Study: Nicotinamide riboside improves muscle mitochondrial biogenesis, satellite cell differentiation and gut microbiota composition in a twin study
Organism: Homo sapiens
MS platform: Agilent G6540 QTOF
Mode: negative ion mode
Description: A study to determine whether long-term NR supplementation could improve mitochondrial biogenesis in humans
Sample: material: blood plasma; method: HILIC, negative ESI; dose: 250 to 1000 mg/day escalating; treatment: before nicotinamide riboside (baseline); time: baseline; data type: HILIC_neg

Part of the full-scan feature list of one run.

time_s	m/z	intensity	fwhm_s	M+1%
713	474.996	1.2e3	7	-
713	383.001	1.1e3	6	-
713	753.001	1.1e3	39	-
713	817.007	1.1e3	23	-
713	775.008	9.3e2	31	-
713	869.005	8.5e2	46	-
713	669.009	8.4e2	5	-
714	583.001	1.3e3	12	-
714	278.989	1.2e3	37	-
714	119.036	1.2e3	15	-
714	661.002	1.2e3	28	-
714	366.991	1.1e3	12	-
714	771.002	1.0e3	32	-
714	837.002	9.1e2	6	-
714	883.006	8.5e2	29	-
714	336.988	8.4e2	4	-
714	460.994	1.2e3	18	-
714	469.000	1.2e3	6	-
714	364.991	1.2e3	12	-
714	766.999	1.1e3	23	-
714	348.995	1.1e3	20	-
714	708.996	1.0e3	9	-
714	288.995	8.9e2	6	-
714	1005.015	8.2e2	10	-
715	647.000	1.3e3	38	-
715	625.000	1.1e3	25	-
715	617.003	1.1e3	8	-
715	777.004	1.1e3	25	-
715	851.011	1.0e3	13	-
715	656.998	1.0e3	3	-
716	544.995	1.3e3	17	-
716	535.003	1.2e3	5	-
716	402.992	1.3e3	12	-
716	502.994	1.2e3	9	-
716	585.002	1.1e3	4	-
716	779.002	1.0e3	17	-
716	792.996	1.0e3	9	-
716	410.990	9.7e2	10	-
716	839.002	8.9e2	13	-
716	785.000	8.8e2	14	-
716	907.009	8.6e2	21	-
717	446.997	1.2e3	7	-
717	609.005	1.2e3	9	-
717	1035.005	8.6e2	32	-
717	651.008	1.0e3	5	-
717	877.009	1.0e3	16	-
717	657.010	9.6e2	6	-
717	352.995	9.6e2	6	-
717	983.008	8.6e2	20	-
718	644.994	1.1e3	7	-
718	612.998	1.1e3	13	-
718	262.993	1.0e3	15	-
718	290.988	9.7e2	10	-
718	885.008	8.4e2	21	-
719	594.996	1.3e3	17	-
719	568.993	1.2e3	6	-
719	813.005	1.2e3	18	-
719	737.002	1.1e3	11	-
719	1009.003	9.8e2	9	-
719	875.007	8.6e2	24	-
719	945.005	8.6e2	22	-
719	995.006	8.5e2	14	-
719	619.003	1.2e3	26	-
719	639.002	1.1e3	17	-
719	274.995	1.1e3	8	-
719	599.005	1.1e3	7	-
719	592.998	1.1e3	31	-
719	578.995	1.1e3	4	-
719	640.996	1.0e3	4	-
720	747.010	9.8e2	6	-
720	899.008	8.7e2	27	-
721	584.995	1.3e3	4	-
721	496.993	1.2e3	6	-
721	236.980	1.1e3	35	-
721	873.006	9.7e2	35	-
721	847.001	9.4e2	13	-
721	953.004	9.1e2	17	-
721	726.994	9.0e2	2	-
721	354.991	1.2e3	17	-
721	558.996	1.2e3	35	-
721	701.003	1.2e3	17	-
721	815.003	1.1e3	17	-
721	931.008	1.1e3	55	-
721	328.995	9.0e2	6	-
721	855.007	8.9e2	18	-
722	434.994	1.3e3	12	-
722	530.999	1.1e3	13	-
722	364.999	9.7e2	8	-
722	630.995	9.4e2	4	-
722	600.997	1.3e3	53	-
722	719.003	1.2e3	68	-
722	304.986	1.1e3	7	-
722	703.000	1.1e3	20	-
722	474.993	1.1e3	9	-
722	310.992	1.0e3	18	-
722	925.004	8.9e2	46	-
722	940.999	8.2e2	12	-
723	677.004	1.2e3	39	-
723	669.000	1.2e3	35	-
724	691.000	1.2e3	42	-
724	651.002	1.2e3	15	-
724	492.992	1.2e3	7	-
724	362.991	1.0e3	17	-
724	893.005	8.4e2	41	-
724	837.001	8.3e2	11	-
724	404.999	1.2e3	4	-
724	569.006	1.1e3	7	-
724	352.985	1.0e3	7	-
724	845.004	9.1e2	37	-
724	242.988	8.4e2	20	-
725	675.000	1.2e3	29	-
725	462.994	1.2e3	15	-
725	613.002	1.1e3	20	-
725	284.995	1.1e3	28	-
725	272.995	1.0e3	20	-
725	252.985	9.7e2	7	-
725	266.991	9.0e2	8	-
725	750.991	8.9e2	4	-
725	293.175	8.2e2	15	-
725	520.993	1.2e3	9	-
725	833.004	1.2e3	29	-
725	316.998	1.1e3	3	-
725	927.008	9.4e2	29	-
725	735.007	9.0e2	7	-
726	645.003	1.3e3	15	-
726	679.002	1.1e3	29	-
726	803.003	1.1e3	30	-
726	955.009	1.0e3	34	-
726	719.009	9.7e2	4	-
726	919.006	8.8e2	28	-
726	362.997	8.7e2	8	-
727	334.993	1.2e3	5	-
727	793.007	1.0e3	14	-
727	222.997	9.2e2	6	-
727	246.992	8.7e2	7	-
727	639.002	1.2e3	15	-
727	545.001	1.1e3	6	-
727	298.996	1.1e3	31	-
727	875.012	9.5e2	16	-
727	865.004	9.1e2	18	-
728	564.997	1.3e3	6	-
728	398.998	1.2e3	24	-
728	560.995	1.2e3	7	-
728	641.004	1.0e3	6	-
728	236.984	9.4e2	5	-
728	577.001	1.2e3	45	-
728	274.991	1.2e3	10	-
728	949.009	9.5e2	34	-
728	979.006	9.5e2	75	-
728	779.003	8.9e2	11	-
729	747.009	1.1e3	12	-
729	320.993	1.1e3	10	-
729	761.008	8.4e2	6	-
729	797.012	8.4e2	8	-
730	618.997	1.3e3	10	-
730	676.997	1.2e3	19	-
730	709.001	1.2e3	45	-
730	340.993	1.2e3	8	-
730	694.998	1.2e3	23	-
730	730.998	1.1e3	15	-
730	714.997	1.1e3	12	-
730	872.998	8.2e2	10	-
730	386.992	1.3e3	25	-
730	246.982	8.6e2	9	-
730	743.011	8.5e2	8	-
730	895.000	8.3e2	26	-
731	291.003	9.8e2	5	-
732	405.000	1.1e3	10	-
732	262.995	1.1e3	8	-
732	378.992	1.1e3	7	-
732	757.002	1.0e3	11	-
732	316.996	9.3e2	6	-
732	855.004	8.8e2	20	-
732	894.988	8.7e2	6	-
732	997.002	8.3e2	4	-
732	388.994	1.3e3	18	-
732	446.997	1.2e3	18	-
732	640.991	1.1e3	10	-
732	797.000	9.9e2	12	-
732	302.991	9.7e2	14	-
732	310.994	8.8e2	5	-
733	590.996	1.2e3	24	-
733	352.992	1.2e3	31	-
733	286.978	1.1e3	4	-
733	354.996	1.1e3	4	-
733	699.002	1.3e3	47	-
733	627.001	1.2e3	20	-
733	1045.013	8.8e2	10	-
733	820.995	8.4e2	11	-
734	460.994	1.1e3	20	-
734	867.000	9.1e2	17	-
735	466.996	1.3e3	15	-
735	430.993	1.3e3	31	-
735	442.994	1.2e3	30	-
735	474.998	1.2e3	16	-
735	770.998	1.1e3	4	-
735	815.004	1.1e3	18	-
735	304.996	9.7e2	6	-
735	835.006	9.6e2	18	-
735	934.997	9.0e2	5	-
